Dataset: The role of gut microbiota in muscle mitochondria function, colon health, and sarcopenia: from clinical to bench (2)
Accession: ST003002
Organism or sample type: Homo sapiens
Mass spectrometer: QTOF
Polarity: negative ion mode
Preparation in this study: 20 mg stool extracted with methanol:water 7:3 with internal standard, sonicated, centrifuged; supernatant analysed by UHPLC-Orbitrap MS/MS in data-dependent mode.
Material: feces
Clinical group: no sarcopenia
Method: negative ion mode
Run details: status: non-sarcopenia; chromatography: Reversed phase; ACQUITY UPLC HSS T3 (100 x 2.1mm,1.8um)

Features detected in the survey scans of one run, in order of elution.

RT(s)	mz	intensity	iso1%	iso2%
748	232.873	3.9e2	-	-
748	216.908	3.4e2	-	-
748	499.915	2.5e2	-	-
749	141.017	5.7e2	-	-
749	150.938	2.8e2	-	-
749	279.232	2.9e2	-	-
751	187.861	3.4e2	-	-
752	297.733	2.3e2	-	-
752	92.929	3.3e2	-	-
753	143.866	1.2e3	-	-
753	186.883	2.5e2	-	-
754	217.864	3.8e2	-	-
754	184.886	4.1e2	-	-
754	201.889	3.2e2	-	-
754	189.956	3.0e2	-	-
755	177.845	8.9e2	-	-
755	200.904	3.7e2	-	-
755	181.839	3.2e2	-	-
755	173.886	3.1e2	-	-
755	981.016	3.1e2	-	-
755	179.842	9.3e2	-	-
755	223.848	9.1e2	-	-
755	196.811	4.0e2	-	-
755	146.939	3.0e2	-	-
756	146.966	1.2e3	-	-
756	125.874	7.1e2	-	-
756	119.947	3.9e2	-	-
756	161.843	3.6e2	-	-
756	154.918	3.0e2	-	-
756	145.863	2.6e2	-	-
756	249.978	3.7e2	-	-
757	185.875	2.5e2	-	-
757	163.840	3.7e2	-	-
758	127.871	6.1e2	-	-
758	297.732	3.0e2	-	-
759	181.938	4.0e2	-	-
761	257.924	4.2e2	-	-
761	87.926	4.5e2	-	-
761	212.901	4.0e2	-	-
761	272.828	3.8e2	-	-
762	196.885	6.2e2	-	-
762	488.738	3.9e2	-	-
762	390.772	4.4e2	-	-
762	276.919	3.0e2	-	-
763	352.823	1.2e3	-	-
763	238.889	7.2e2	-	-
763	983.990	3.8e2	-	-
763	234.871	3.2e2	-	-
763	514.892	3.0e2	-	-
763	259.838	4.7e2	-	-
764	179.882	1.1e3	-	-
764	314.875	6.2e2	-	-
764	196.925	4.7e2	-	-
764	346.814	4.7e2	-	-
764	163.888	3.2e2	-	-
764	178.952	1.2e3	-	-
764	243.844	7.9e2	-	-
764	150.938	7.7e2	-	-
764	218.886	4.5e2	-	-
764	472.771	3.4e2	-	-
764	256.852	3.0e2	-	-
765	374.805	6.0e2	-	-
765	115.921	5.0e2	-	-
765	332.838	3.1e2	-	-
765	80.957	2.9e2	-	-
765	157.863	2.6e2	-	-
765	383.757	2.5e2	-	-
765	336.857	6.4e2	-	-
765	503.702	4.7e2	-	-
765	450.789	4.1e2	-	-
765	405.827	3.3e2	-	-
766	368.790	6.5e2	-	-
766	248.845	5.7e2	-	-
766	200.945	3.0e2	-	-
766	218.905	4.7e2	-	-
766	118.942	3.4e2	-	-
766	101.925	3.2e2	-	-
767	367.788	7.5e2	-	-
767	95.952	3.4e2	-	-
767	113.989	3.3e2	-	-
768	152.918	6.1e2	-	-
768	216.864	3.5e2	-	-
769	178.962	6.6e2	-	-
769	384.761	4.5e2	-	-
769	180.831	4.7e2	-	-
769	287.831	4.5e2	-	-
770	389.769	6.0e2	-	-
770	195.877	3.8e2	-	-
771	329.841	6.1e2	-	-
771	345.807	3.5e2	-	-
771	270.829	1.0e3	-	-
772	245.843	3.9e2	-	-
772	1036.990	3.0e2	-	-
773	472.770	2.9e2	-	-
773	223.850	4.2e2	-	-
773	981.014	2.8e2	-	-
774	118.942	2.9e2	-	-
774	198.808	3.8e2	-	-
775	514.892	2.6e2	-	-
776	183.877	5.4e2	-	-
776	134.866	2.7e2	-	-
776	221.825	4.9e2	-	-
777	200.945	3.9e2	-	-
777	199.765	3.3e2	-	-
778	226.824	3.5e2	-	-
779	113.989	2.6e2	-	-
780	305.797	5.9e2	-	-
781	181.938	3.1e2	-	-
781	245.844	2.9e2	-	-
782	273.827	3.4e2	-	-
782	514.892	3.2e2	-	-
783	255.821	4.3e2	-	-
783	226.824	3.2e2	-	-
784	212.901	3.0e2	-	-
784	275.824	3.3e2	-	-
786	314.876	2.8e2	-	-
787	248.845	3.0e2	-	-
788	247.865	3.6e2	-	-
788	200.945	3.5e2	-	-
789	214.880	3.2e2	-	-
789	168.912	2.9e2	-	-
790	172.881	3.2e2	-	-
792	186.884	3.3e2	-	-
792	179.882	2.5e2	-	-
794	955.967	2.4e2	-	-
794	1036.991	2.5e2	-	-
795	238.887	3.9e2	-	-
795	223.822	3.6e2	-	-
796	185.875	3.8e2	-	-
796	393.892	3.8e2	-	-
796	248.846	3.2e2	-	-
797	389.770	2.5e2	-	-
797	514.892	2.5e2	-	-
798	168.913	3.2e2	-	-
799	181.938	3.0e2	-	-
801	113.989	3.0e2	-	-
801	195.906	3.9e2	-	-
801	204.863	3.8e2	-	-
802	172.881	3.3e2	-	-
805	273.827	3.0e2	-	-
806	514.891	2.5e2	-	-
808	981.015	4.0e2	-	-
808	221.825	6.0e2	-	-
808	204.864	2.7e2	-	-
809	255.232	4.8e2	-	-
809	267.936	3.7e2	-	-
810	227.931	3.8e2	-	-
812	223.823	3.1e2	-	-
812	81.954	2.7e2	-	-
812	195.907	2.8e2	-	-
813	292.896	3.7e2	-	-
814	172.881	2.8e2	-	-
816	150.938	3.1e2	-	-
816	180.830	3.8e2	-	-
816	139.873	3.7e2	-	-
816	194.956	2.9e2	-	-
817	119.947	4.1e2	-	-
818	157.863	4.4e2	-	-
818	393.893	3.2e2	-	-
818	149.918	3.8e2	-	-
818	292.896	3.4e2	-	-
819	273.828	2.5e2	-	-
820	305.797	2.7e2	-	-
820	223.825	2.7e2	-	-
821	146.939	3.1e2	-	-
823	172.881	2.9e2	-	-
823	168.913	2.8e2	-	-
823	183.877	3.7e2	-	-
825	194.956	2.9e2	-	-
826	217.859	3.1e2	-	-
826	157.863	2.9e2	-	-
826	273.827	2.6e2	-	-
826	514.892	2.4e2	-	-
827	250.980	3.0e2	-	-
827	180.831	2.7e2	-	-
828	143.991	2.8e2	-	-
830	514.891	2.7e2	-	-
833	955.967	3.3e2	-	-
835	183.877	2.7e2	-	-
836	195.906	2.7e2	-	-
